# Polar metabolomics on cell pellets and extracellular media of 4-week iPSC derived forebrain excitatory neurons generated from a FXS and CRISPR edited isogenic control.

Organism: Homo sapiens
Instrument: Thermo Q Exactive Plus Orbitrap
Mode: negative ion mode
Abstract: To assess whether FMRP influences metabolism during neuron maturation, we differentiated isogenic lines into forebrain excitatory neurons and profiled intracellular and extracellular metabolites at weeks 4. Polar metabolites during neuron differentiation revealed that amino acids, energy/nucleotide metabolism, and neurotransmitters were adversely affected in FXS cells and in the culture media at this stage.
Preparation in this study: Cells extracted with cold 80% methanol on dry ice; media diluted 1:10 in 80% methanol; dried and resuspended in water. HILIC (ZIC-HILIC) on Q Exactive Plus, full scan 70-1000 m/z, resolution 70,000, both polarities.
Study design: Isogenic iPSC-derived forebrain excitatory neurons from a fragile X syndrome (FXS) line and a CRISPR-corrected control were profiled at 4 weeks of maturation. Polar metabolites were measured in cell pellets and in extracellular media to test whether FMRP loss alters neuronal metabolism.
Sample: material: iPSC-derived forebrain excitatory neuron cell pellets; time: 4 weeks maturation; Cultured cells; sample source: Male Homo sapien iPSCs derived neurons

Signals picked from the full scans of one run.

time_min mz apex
8.39 212.094 1.9e5
8.39 174.066 1.9e5
8.39 243.062 1.7e5
8.39 199.062 1.7e5
8.39 191.093 1.6e5
8.39 359.045 1.6e5
8.39 174.077 1.6e5
8.39 203.093 1.5e5
8.39 165.077 1.4e5
8.39 158.035 1.4e5
8.39 272.089 1.4e5
8.39 211.073 1.4e5
8.39 229.084 1.3e5
8.39 135.019 1.0e5
8.39 76.003 1.0e5
8.39 180.077 9.1e4
8.39 217.073 8.8e4
8.39 79.029 8.5e4
8.41 186.078 6.9e5
8.41 225.089 2.0e5
8.41 228.089 2.0e5
8.41 89.013 1.8e5
8.41 237.089 1.6e5
8.41 182.046 1.5e5
8.41 226.073 1.4e5
8.41 243.100 1.3e5
8.41 176.082 1.3e5
8.41 213.078 1.3e5
8.41 497.095 1.3e5
8.41 162.030 1.2e5
8.41 148.062 1.2e5
8.41 172.051 1.1e5
8.41 240.089 1.1e5
8.41 115.029 1.1e5
8.41 153.029 9.6e4
8.41 215.093 9.4e4
8.41 224.094 9.1e4
8.41 227.105 8.9e4
8.41 137.071 8.7e4
8.41 267.100 8.6e4
8.42 337.063 4.8e5
8.44 132.029 5.6e5
8.44 556.166 4.2e5
8.44 147.042 3.9e5
8.44 315.069 3.0e5
8.44 152.001 2.5e5
8.44 78.957 1.8e5
8.44 331.055 1.7e5
8.44 337.051 1.6e5
8.44 146.057 1.2e5
8.44 265.148 1.1e5
8.44 131.070 8.9e4
8.44 357.134 8.8e4
8.46 128.029 1.3e5
8.46 516.157 1.2e5
8.46 293.099 1.2e5
8.46 331.046 9.7e4
8.48 98.023 7.1e5
8.48 151.062 5.2e5
8.48 108.019 4.7e5
8.48 172.062 3.7e5
8.48 174.029 3.7e5
8.48 383.084 2.8e5
8.48 158.046 2.2e5
8.48 138.030 1.8e5
8.48 200.057 1.8e5
8.48 140.046 1.5e5
8.48 135.030 1.5e5
8.48 177.040 1.4e5
8.48 241.084 1.3e5
8.48 95.060 1.2e5
8.48 141.030 1.1e5
8.48 186.025 1.1e5
8.48 129.031 1.0e5
8.48 104.024 9.9e4
8.48 269.116 8.5e4
8.48 285.082 8.1e4
8.49 343.076 2.0e5
8.49 251.105 8.3e4
8.51 147.042 4.0e5
8.51 230.104 1.4e5
8.51 239.105 1.3e5
8.51 232.084 9.9e4
8.51 97.044 9.8e4
8.51 151.039 8.8e4
8.51 253.084 8.1e4
8.53 108.041 1.1e5
8.55 175.037 6.8e5
8.55 116.045 5.4e5
8.55 329.112 4.2e5
8.55 96.992 9.8e4
8.58 247.093 1.7e5
8.58 287.102 8.4e4
8.60 174.052 3.1e5
8.60 136.042 3.1e5
8.60 174.066 3.1e5
8.60 119.024 2.9e5
8.60 397.115 2.8e5
8.60 71.012 2.0e5
8.60 245.062 2.0e5
8.60 143.035 1.4e5
8.60 115.029 1.2e5
8.60 227.093 1.1e5
8.60 299.113 1.0e5
8.60 170.046 9.5e4
8.60 158.081 8.5e4
8.60 301.066 2.2e5
8.62 130.040 7.1e5
8.62 157.051 6.9e5
8.62 136.051 6.3e5
8.62 122.984 5.3e5
8.62 90.008 4.6e5
8.62 152.011 4.1e5
8.62 187.062 3.3e5
8.62 172.062 3.2e5
8.62 198.078 3.1e5
8.62 160.051 3.1e5
8.62 146.071 2.8e5
8.62 132.023 2.6e5
8.62 133.040 2.5e5
8.62 201.078 2.4e5
8.62 213.089 1.9e5
8.62 216.089 1.8e5
8.62 156.056 1.7e5
8.62 196.062 1.6e5
8.62 200.057 1.6e5
8.62 161.082 1.5e5
8.62 183.067 1.5e5
8.62 164.046 1.5e5
8.62 211.073 1.4e5
8.62 164.082 1.4e5
8.62 150.030 1.3e5
8.62 169.051 1.3e5
8.62 165.077 1.2e5
8.62 223.073 1.1e5
8.62 213.078 1.0e5
8.62 269.116 1.0e5
8.62 203.057 1.0e5
8.62 212.057 9.2e4
8.62 117.045 8.8e4
8.62 110.071 8.6e4
8.62 125.071 8.3e4
8.65 168.042 6.1e5
8.65 80.964 3.8e5
8.65 228.064 3.4e5
8.65 202.073 3.0e5
8.65 185.082 1.9e5
8.65 212.094 1.6e5
8.65 343.126 1.4e5
8.65 280.036 1.3e5
8.65 142.040 1.2e5
8.65 155.035 1.2e5
8.65 135.019 9.1e4
8.67 135.029 9.1e4
8.67 369.068 8.9e4
8.69 121.028 4.0e5
8.69 95.960 3.9e5
8.69 315.097 2.9e5
8.69 329.061 1.8e5
8.72 136.043 4.7e5
8.72 205.960 1.1e5
8.72 174.115 9.1e4
8.74 80.964 4.2e5
8.74 352.997 1.3e5
8.74 103.998 1.1e5
8.77 171.006 3.0e5
8.77 133.026 2.7e5
8.77 303.024 8.5e4
8.79 194.012 4.1e5
8.79 300.049 2.5e5
8.79 132.078 1.4e5
8.81 134.035 6.2e5
8.81 154.011 4.7e5
8.81 108.019 3.8e5
8.81 125.034 3.4e5
8.81 177.077 3.1e5
8.81 202.073 2.9e5
8.81 166.061 2.1e5
8.81 214.073 2.0e5
8.81 134.071 1.9e5
8.81 164.046 1.7e5
8.81 201.078 1.7e5
8.81 98.035 1.6e5
8.81 94.003 1.6e5
8.81 183.067 1.5e5
8.81 158.046 1.5e5
8.81 135.067 1.4e5
8.81 156.056 1.4e5
8.81 146.054 1.4e5
8.81 169.051 1.4e5
8.81 337.079 1.4e5
8.81 205.073 1.3e5
8.81 203.093 1.3e5
8.81 155.035 1.3e5
8.81 185.046 1.2e5
8.81 174.077 1.2e5
8.81 199.062 1.2e5
8.81 176.082 1.1e5
8.81 200.057 1.0e5
8.81 135.019 1.0e5
